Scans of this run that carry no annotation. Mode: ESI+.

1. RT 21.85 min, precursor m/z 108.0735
81.0448 100
90.0633 9

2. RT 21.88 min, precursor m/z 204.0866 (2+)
84.0808 100
129.1023 70
130.0864 56
147.1129 31
126.0551 30
138.0551 28
84.0444 28
141.1023 12
144.0657 10
117.0740 9
187.1078 8
70.0652 7
116.0707 7
88.0870 6
113.1154 6
71.0685 6
101.1075 5
130.1420 5
159.1321 5
169.0972 5
186.1239 5
61.0287 4
112.1121 3
89.0903 3
98.0600 3
129.1386 3
96.0445 3
75.0553 2

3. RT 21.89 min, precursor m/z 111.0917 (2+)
111.0918 100
70.0652 15
68.9973 12
83.0604 9
69.0700 9
82.0526 6
55.0546 4
94.0482 2
55.0182 1
68.0496 1
84.0638 1
93.0699 1

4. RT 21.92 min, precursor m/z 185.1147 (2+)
185.1150 100
87.0998 52
125.0000 24
126.0031 13
61.0843 7
60.0810 5
129.0185 2
107.0855 2
109.1013 2
93.0698 2
121.1011 2
69.0700 2
81.0700 2
98.9841 1
111.0801 1
70.0651 1
85.0649 1
55.0545 1
67.0543 1
68.9971 1
91.1877 1
203.3015 1

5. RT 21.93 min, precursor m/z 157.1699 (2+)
157.1700 100
140.1435 77
111.0747 71
58.0654 60
110.0713 15
111.0688 13
111.0078 10
96.0638 4
139.0028 4
68.9973 4
84.0808 3
91.6227 2
55.0546 2

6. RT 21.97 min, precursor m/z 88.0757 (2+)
88.0757 100
70.0652 28
72.9981 4
60.0447 3
71.0492 2
56.0498 2

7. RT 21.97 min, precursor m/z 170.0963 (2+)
170.0968 100
124.0870 65
111.0917 29
92.0495 9
109.0761 8
93.0573 8
70.0652 4
72.0808 4
68.0494 2
59.0604 2
96.0681 1
83.0603 1

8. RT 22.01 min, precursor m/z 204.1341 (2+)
84.0808 100
129.1023 78
130.0864 53
147.1129 30
126.0551 29
117.0740 29
84.0444 25
138.0550 25
70.0652 24
116.0707 23
141.1023 22
88.0870 19
159.1321 18
71.0686 16
204.1345 13
144.0658 12
89.0903 11
187.1077 9
71.0605 8
101.1075 6
169.0976 5
159.0963 4
98.0601 4
89.0841 4
186.1241 4
72.0808 4
173.1120 4
72.0638 4

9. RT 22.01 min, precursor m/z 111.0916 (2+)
111.0917 100
70.0652 15
68.9972 12
69.0700 7
83.0604 7
82.0526 5
55.0546 3
68.0496 2
93.0700 2
55.0182 2
91.6238 1
84.0637 1
91.6207 1

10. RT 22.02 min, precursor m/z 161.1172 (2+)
87.0441 100
72.0807 42
133.0648 25
119.0855 15
105.0700 12
59.0494 10
102.0550 9
57.0702 9
55.0546 7
96.4389 7
60.0810 7
164.2187 7
151.0586 6
77.2467 6
84.0810 6
82.5461 6
91.0541 6
99.7595 5
93.0776 5
84.7159 5
111.5605 5
109.1965 5
55.3472 5
56.2361 4
54.2630 4

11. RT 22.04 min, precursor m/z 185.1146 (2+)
185.1149 100
87.0998 33
124.9999 19
126.0033 9
61.0843 5
107.0856 3
121.1011 3
129.0183 2
109.1012 2
67.0543 2
69.0700 2
97.1011 2
55.0545 2
86.0964 2
162.0435 2
98.9843 1
123.9767 1
70.0652 1
178.4887 1
144.6447 1
178.4967 1
68.9971 1
77.4441 1
60.0811 1
117.6878 1
168.0500 1
73.1428 1
56.0987 1

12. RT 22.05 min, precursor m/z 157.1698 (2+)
157.1700 100
140.1435 71
58.0654 53
111.0746 30
110.0713 6
111.0688 6
111.0077 5
84.0808 3
139.0026 3
68.9972 3
83.0855 2

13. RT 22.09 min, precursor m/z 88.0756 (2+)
88.0757 100
70.0652 29
72.9981 4
60.0447 2
56.0498 1
71.0492 1
71.0604 1

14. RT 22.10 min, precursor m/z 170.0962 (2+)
170.0967 100
124.0870 47
111.0917 21
93.0573 9
109.0761 8
92.0495 7
70.0652 3
72.0809 2
68.0496 2
59.0607 1
97.0762 1

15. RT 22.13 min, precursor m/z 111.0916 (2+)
111.0917 100
70.0652 16
68.9972 11
69.0700 9
83.0604 6
82.0526 4
55.0545 3
93.0700 2
55.0181 1
68.0496 1
83.0856 1

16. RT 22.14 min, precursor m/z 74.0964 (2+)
74.0964 100
56.0498 10
57.0338 8
93.5087 1

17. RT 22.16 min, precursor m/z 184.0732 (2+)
184.0734 100
86.0964 60
124.9999 40
60.0810 14
98.9842 2
125.1075 2
104.1070 2
71.0730 2

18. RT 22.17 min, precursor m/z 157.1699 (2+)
157.1700 100
140.1435 77
58.0654 59
111.0746 15
110.0714 4
111.0077 4
111.0687 4
84.0808 3
68.9972 2
139.0026 2
55.0545 2

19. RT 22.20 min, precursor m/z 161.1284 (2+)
72.0808 100
84.0808 34
144.1020 30
130.0864 5
161.1285 4

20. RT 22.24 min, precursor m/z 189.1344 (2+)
84.0808 100
130.0863 92
60.0810 42
189.1347 19
144.1133 14
70.0652 12
116.0706 12
74.0713 8
172.1081 5
144.1384 4
158.0925 2

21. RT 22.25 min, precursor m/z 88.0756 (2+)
88.0757 100
70.0652 29
72.9981 4
60.0446 3
71.0492 1
56.0498 1

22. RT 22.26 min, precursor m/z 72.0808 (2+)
72.0809 100
55.0546 6
57.0576 2

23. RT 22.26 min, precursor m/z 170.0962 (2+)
170.0967 100
124.0871 29
111.0918 27
93.0574 9
92.0495 8
109.0761 4
70.0653 3
68.0496 2
59.0606 2
72.0808 2
112.0757 2
152.0708 1

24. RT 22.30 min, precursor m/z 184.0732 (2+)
184.0735 100
86.0965 57
124.9999 38
60.0811 13
125.1074 4
71.0730 2
104.1070 2
98.9842 1

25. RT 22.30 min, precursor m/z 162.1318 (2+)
73.0842 100
72.0808 83
145.1053 48
85.0842 36
84.0808 18
162.1318 7
144.1021 3
131.0896 3

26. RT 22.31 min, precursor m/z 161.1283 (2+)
72.0808 100
144.1019 29
84.0808 28
161.1285 4

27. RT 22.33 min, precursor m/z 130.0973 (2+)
84.0807 100
70.0652 11
71.0492 3
60.0559 2

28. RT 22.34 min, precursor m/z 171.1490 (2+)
171.1492 100
89.0709 90
72.0444 63
83.0855 18
130.0864 7
84.0808 5
55.0546 4
111.0918 4
112.0951 2
125.0903 2

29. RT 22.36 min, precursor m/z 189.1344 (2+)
84.0808 100
130.0863 92
60.0810 39
189.1347 23
144.1132 20
116.0706 12
70.0652 11
74.0713 8
172.1081 5
144.1383 3
126.1025 2

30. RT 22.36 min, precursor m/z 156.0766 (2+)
110.0713 100
156.0768 19
95.0604 6
83.0604 3

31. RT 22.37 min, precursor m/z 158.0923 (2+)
158.0923 100
112.0870 30
70.0652 26
116.9720 16
116.0706 13
141.1467 10
98.9754 8
116.9859 6
58.0654 6
152.9693 6
72.0809 3
59.0688 3
134.9965 3
141.0659 2
131.9955 2
115.0868 2
134.9587 2
84.0808 2
89.1073 2
57.9350 1
98.0599 1
113.0707 1
71.0491 1
75.9453 1
71.0685 1

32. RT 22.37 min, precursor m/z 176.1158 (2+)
71.0685 100
60.0559 95
117.0740 88
70.0652 75
116.0706 37
159.0957 33
131.1009 32
176.1158 19
61.0592 17
61.0529 17
113.0903 10
130.0975 9
131.0947 7
73.0842 6
159.0894 5
158.1118 5
72.0808 5
115.1060 3
112.0869 2

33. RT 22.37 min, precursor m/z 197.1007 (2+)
179.0904 100
138.0526 82
137.0686 68
180.0743 44
162.0638 28
197.1013 17
82.0375 10
163.0479 5
95.0855 4
135.0529 2
137.0963 2
65.0112 2

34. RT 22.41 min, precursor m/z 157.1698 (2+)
157.1700 100
140.1434 82
58.0654 58
70.0652 16
111.0746 9
112.0870 6
111.0077 5
139.0027 3
84.0808 3
98.0601 2
115.0867 2
110.0713 2
68.9972 2

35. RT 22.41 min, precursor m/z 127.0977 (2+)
85.0760 100
127.0979 81
110.0713 47
68.0496 9
81.0699 3

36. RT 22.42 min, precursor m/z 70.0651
70.0652 100
68.0496 1

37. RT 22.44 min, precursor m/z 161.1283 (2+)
72.0808 100
84.0808 32
144.1020 29
130.0863 5
161.1283 4

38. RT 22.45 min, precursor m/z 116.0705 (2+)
70.0652 100
116.0706 31
88.0757 2

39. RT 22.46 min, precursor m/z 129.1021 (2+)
84.0808 100
129.1023 33
112.1121 6
101.1074 2
111.0917 2

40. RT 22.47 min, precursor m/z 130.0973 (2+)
84.0808 100
70.0652 10
71.0492 4

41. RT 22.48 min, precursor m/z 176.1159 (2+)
60.0559 100
71.0685 100
117.0740 89
70.0652 76
116.0707 36
131.1009 35
159.0957 31
176.1158 20
61.0592 19
61.0529 17
130.0976 10
113.0902 9
73.0842 8
131.0947 6
158.1117 6
72.0808 5
159.0894 5
112.0869 3
115.1060 3

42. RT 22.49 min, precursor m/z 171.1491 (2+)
171.1492 100
89.0710 92
72.0444 56
83.0855 19
130.0863 6
84.0808 5
55.0545 5
111.0917 3

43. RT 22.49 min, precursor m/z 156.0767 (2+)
110.0713 100
156.0769 18
95.0604 6
83.0604 3

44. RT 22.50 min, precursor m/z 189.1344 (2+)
84.0808 100
130.0863 94
60.0810 42
189.1347 20
144.1132 18
116.0706 10
70.0652 10
74.0713 8
172.1080 5
144.1383 4
126.1025 2

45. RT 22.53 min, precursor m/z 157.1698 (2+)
157.1700 100
140.1435 82
58.0654 59
70.0652 20
111.0746 10
112.0869 7
111.0077 7
139.0027 4
84.0808 4
115.0866 3
68.9972 3
110.0712 2
111.0688 2
98.0601 2
55.0546 2

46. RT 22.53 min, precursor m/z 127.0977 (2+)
85.0761 100
127.0979 79
110.0714 46
68.0496 10
81.0699 3

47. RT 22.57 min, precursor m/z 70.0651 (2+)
70.0652 100
68.0496 2

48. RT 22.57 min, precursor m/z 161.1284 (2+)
72.0808 100
84.0808 34
144.1020 29
130.0863 7
161.1282 6
87.0441 5

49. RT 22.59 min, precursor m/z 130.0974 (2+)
84.0808 100
70.0652 30
130.0974 14
71.0492 10
112.0869 6
60.0559 5

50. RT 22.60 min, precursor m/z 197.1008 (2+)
179.0903 100
138.0526 84
137.0686 68
180.0744 42
162.0638 30
197.1013 18
82.0375 10
137.0963 5
109.1012 5
120.0422 3
155.9743 2
95.0855 2
119.0855 2
133.1014 2
163.0480 2

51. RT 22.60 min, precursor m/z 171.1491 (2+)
171.1492 100
89.0710 94
72.0445 63
83.0855 17
55.0546 5
130.0863 3
111.0918 2
84.0808 2
125.0904 2
112.0951 2

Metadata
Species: Mus musculus
Instrument: Thermo Exactive Plus Orbitrap
Sample: time: 9 h; method: HILIC, positive mode; genotype: wild type; material: bone marrow-derived macrophages; treatment: medium control (no LPS, complete medium); chromatography: HILIC; XBridge BEH Amide (150 x 2.1mm, 2.5um)
Project: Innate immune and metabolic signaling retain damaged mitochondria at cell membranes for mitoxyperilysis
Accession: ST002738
